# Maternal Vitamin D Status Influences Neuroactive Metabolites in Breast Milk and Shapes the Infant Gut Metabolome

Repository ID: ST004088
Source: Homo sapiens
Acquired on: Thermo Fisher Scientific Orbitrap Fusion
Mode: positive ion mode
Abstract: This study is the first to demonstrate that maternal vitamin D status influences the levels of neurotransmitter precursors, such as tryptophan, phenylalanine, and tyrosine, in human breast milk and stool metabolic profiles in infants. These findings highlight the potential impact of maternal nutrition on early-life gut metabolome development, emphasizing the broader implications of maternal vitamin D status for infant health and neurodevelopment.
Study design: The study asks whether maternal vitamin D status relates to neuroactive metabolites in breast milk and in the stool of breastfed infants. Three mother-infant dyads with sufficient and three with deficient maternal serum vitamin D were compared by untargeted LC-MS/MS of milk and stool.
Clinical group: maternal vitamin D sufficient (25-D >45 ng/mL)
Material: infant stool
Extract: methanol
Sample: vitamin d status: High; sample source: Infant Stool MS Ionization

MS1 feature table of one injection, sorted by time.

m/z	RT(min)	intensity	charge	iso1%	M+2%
409.272	30.16	2.2e4	1	27	-
379.239	30.16	2.1e4	2	64	-
144.982	30.18	1.3e5	-	-	-
112.018	30.19	9.8e4	-	-	-
139.988	30.22	1.4e5	-	-	-
146.980	30.23	9.8e4	-	-	-
100.510	30.24	3.3e4	-	-	-
146.980	30.26	1.1e5	-	-	-
112.018	30.26	9.0e4	-	-	-
112.018	30.32	8.3e4	-	-	-
146.980	30.33	1.0e5	-	-	-
207.124	30.33	3.0e4	1	14	-
121.966	30.33	2.9e4	-	-	-
641.478	30.33	2.4e4	-	-	-
547.439	30.34	2.9e4	1	36	-
115.964	30.34	2.3e4	-	-	-
141.983	30.35	6.8e4	-	-	-
146.980	30.39	8.8e4	-	-	-
100.510	30.40	3.6e4	-	-	-
379.239	30.40	2.0e4	-	-	-
115.964	30.40	1.9e4	-	-	-
146.980	30.41	1.0e5	-	-	-
112.018	30.41	7.6e4	-	-	-
338.342	30.41	6.9e4	-	-	-
604.486	30.41	4.5e4	-	-	-
531.408	30.41	2.5e4	-	-	-
589.480	30.42	1.9e4	-	-	-
643.587	30.47	7.1e4	1	52	-
369.352	30.47	5.7e4	1	30	-
430.380	30.47	4.0e4	-	-	-
544.436	30.47	3.8e4	1	35	-
641.478	30.47	2.9e4	1	51	-
639.556	30.47	2.6e4	1	51	-
336.326	30.47	2.4e4	-	-	-
641.571	30.47	2.1e4	1	58	-
310.310	30.47	2.0e4	-	-	-
537.535	30.47	1.9e4	1	43	-
589.480	30.47	1.8e4	1	36	-
100.510	30.53	3.7e4	-	-	-
547.439	30.55	2.6e4	-	-	-
111.020	30.56	1.4e5	-	-	-
112.018	30.58	1.0e5	-	-	-
100.510	30.58	3.2e4	-	-	-
146.980	30.60	7.7e4	-	-	-
100.510	30.61	4.1e4	-	-	-
144.066	30.61	2.4e4	-	-	-
132.102	30.61	2.3e4	-	-	-
195.123	30.61	2.0e4	-	-	-
112.018	30.62	1.3e5	-	-	-
146.980	30.62	8.5e4	-	-	-
111.522	30.62	3.4e4	-	-	-
604.486	30.64	3.8e4	-	-	-
100.510	30.65	4.1e4	-	-	-
112.018	30.66	6.1e4	-	-	-
139.988	30.67	1.3e5	-	-	-
121.966	30.67	3.1e4	-	-	-
141.983	30.73	6.8e4	-	-	-
585.270	30.74	2.2e4	1	35	-
139.988	30.75	1.4e5	-	-	-
132.102	30.76	1.8e4	-	-	-
115.964	30.79	2.2e4	-	-	-
430.380	30.87	8.5e4	1	34	-
429.373	30.87	7.7e4	-	-	-
603.482	30.87	7.4e4	1	48	-
643.587	30.87	5.4e4	1	52	-
510.488	30.87	3.4e4	-	-	-
547.439	30.87	3.3e4	1	35	-
641.478	30.87	3.0e4	1	45	-
537.535	30.87	2.4e4	1	38	-
209.013	30.87	2.1e4	-	-	-
639.556	30.87	2.8e4	-	-	-
641.571	30.87	2.3e4	1	60	-
112.018	30.90	9.0e4	-	-	-
121.966	30.90	2.6e4	-	-	-
379.239	30.90	2.1e4	-	-	-
115.964	30.99	2.1e4	-	-	-
603.493	31.00	6.8e4	-	-	-
338.342	31.00	6.8e4	-	-	-
628.194	31.00	2.4e4	1	40	-
112.018	31.01	8.8e4	-	-	-
173.078	31.01	2.0e4	-	-	-
100.510	31.01	4.1e4	-	-	-
112.018	31.13	7.2e4	-	-	-
146.980	31.17	9.2e4	-	-	-
121.966	31.17	2.6e4	-	-	-
115.964	31.17	2.3e4	-	-	-
112.018	31.18	8.8e4	-	-	-
112.018	31.21	5.0e4	-	-	-
112.018	31.23	8.5e4	-	-	-
111.522	31.23	1.9e4	-	-	-
568.427	31.27	6.5e4	1	46	-
112.018	31.29	1.0e5	-	-	-
141.983	31.31	7.9e4	-	-	-
112.018	31.31	7.6e4	-	-	-
138.017	31.31	2.3e4	-	-	-
429.373	31.33	1.3e5	-	-	-
584.262	31.33	1.2e5	-	-	-
568.427	31.33	5.4e4	1	44	-
367.336	31.33	4.2e4	-	-	-
583.255	31.33	3.8e4	-	-	-
393.210	31.33	2.7e4	-	-	-
639.555	31.33	2.0e4	1	52	-
430.380	31.34	1.3e5	-	-	-
338.342	31.34	8.8e4	-	-	-
165.991	31.34	5.6e4	-	-	-
581.239	31.34	3.4e4	-	-	-
447.383	31.34	2.5e4	1	34	-
335.306	31.34	2.1e4	-	-	-
305.157	31.36	5.6e4	-	-	-
431.384	31.36	5.0e4	-	-	-
156.991	31.36	4.9e4	1	5	47
349.183	31.36	4.4e4	-	-	-
184.002	31.36	3.3e4	-	-	-
537.535	31.36	3.0e4	1	29	-
339.345	31.36	2.3e4	-	-	-
437.236	31.36	2.2e4	-	-	-
433.298	31.36	2.1e4	-	-	-
123.964	31.36	1.9e4	-	-	-
547.439	31.37	2.7e4	1	45	-
112.018	31.38	1.4e5	-	-	-
162.076	31.38	9.8e4	-	-	-
261.131	31.38	6.7e4	1	13	-
100.510	31.38	5.5e4	-	-	-
184.986	31.38	4.7e4	-	-	-
644.590	31.38	3.8e4	-	-	-
121.966	31.38	3.5e4	-	-	-
111.522	31.38	2.9e4	-	-	-
144.066	31.38	2.6e4	-	-	-
202.180	31.38	2.5e4	-	-	-
132.102	31.38	2.1e4	-	-	-
411.797	31.38	2.0e4	2	61	-
113.017	31.38	2.0e4	-	-	-
379.740	31.38	1.8e4	-	-	-
112.018	31.53	7.2e4	-	-	-
587.286	31.53	3.8e4	1	31	-
207.018	31.54	6.1e4	-	-	-
139.988	31.56	1.4e5	1	8	-
112.018	31.56	1.1e5	-	-	-
146.980	31.56	9.5e4	-	-	-
643.587	31.56	6.5e4	-	-	-
100.510	31.56	4.3e4	-	-	-
137.025	31.56	3.6e4	-	-	-
115.964	31.56	3.0e4	-	-	-
112.018	31.59	1.0e5	-	-	-
100.510	31.59	4.6e4	-	-	-
112.018	31.62	8.8e4	-	-	-
100.510	31.63	4.2e4	-	-	-
111.522	31.63	2.9e4	-	-	-
379.239	31.63	2.5e4	-	-	-
182.009	31.63	2.4e4	-	-	-
566.411	31.65	1.9e4	1	38	-
112.018	31.68	6.7e4	-	-	-
141.983	31.70	7.0e4	-	-	-
112.018	31.79	9.3e4	-	-	-
379.239	31.79	2.4e4	-	-	-
112.018	31.83	1.0e5	-	-	-
147.931	31.83	6.3e4	-	-	-
141.983	31.83	6.3e4	-	-	-
547.439	31.84	2.3e4	-	-	-
207.018	31.88	5.5e4	-	-	-
139.988	31.89	1.1e5	-	-	-
112.018	31.90	1.1e5	-	-	-
111.522	31.90	2.6e4	-	-	-
100.510	31.91	4.5e4	-	-	-
642.481	31.95	2.1e4	-	-	-
111.020	31.97	1.2e5	-	-	-
641.478	32.01	4.7e4	-	-	-
547.439	32.01	3.6e4	-	-	-
423.252	32.01	2.1e4	-	-	-
100.510	32.03	3.2e4	-	-	-
112.018	32.04	6.6e4	-	-	-
338.342	32.05	8.1e4	1	22	-
603.482	32.05	6.1e4	-	-	-
603.492	32.05	6.0e4	-	-	-
587.285	32.05	3.5e4	-	-	-
401.341	32.05	3.2e4	1	35	-
146.980	32.06	9.0e4	-	-	-
112.018	32.06	7.9e4	-	-	-
209.013	32.06	2.1e4	-	-	-
416.365	32.06	2.0e4	1	30	-
586.278	32.07	3.5e4	-	-	-
416.373	32.07	3.0e4	-	-	-
195.123	32.07	2.1e4	-	-	-
639.555	32.07	2.1e4	-	-	-
186.981	32.07	2.0e4	-	-	-
132.102	32.07	1.9e4	-	-	-
112.018	32.08	8.7e4	-	-	-
409.271	32.13	3.3e4	-	-	-
167.986	32.13	2.1e4	-	-	-
112.018	32.16	8.0e4	-	-	-
247.167	32.23	7.1e4	-	-	-
643.587	32.23	6.4e4	1	48	-
604.486	32.23	4.2e4	-	-	-
388.342	32.23	3.3e4	1	21	-
115.964	32.23	2.5e4	-	-	-
112.018	32.25	1.0e5	-	-	-
112.018	32.28	7.3e4	-	-	-
100.510	32.30	5.9e4	-	-	-
111.522	32.30	3.1e4	-	-	-
144.066	32.30	2.5e4	-	-	-
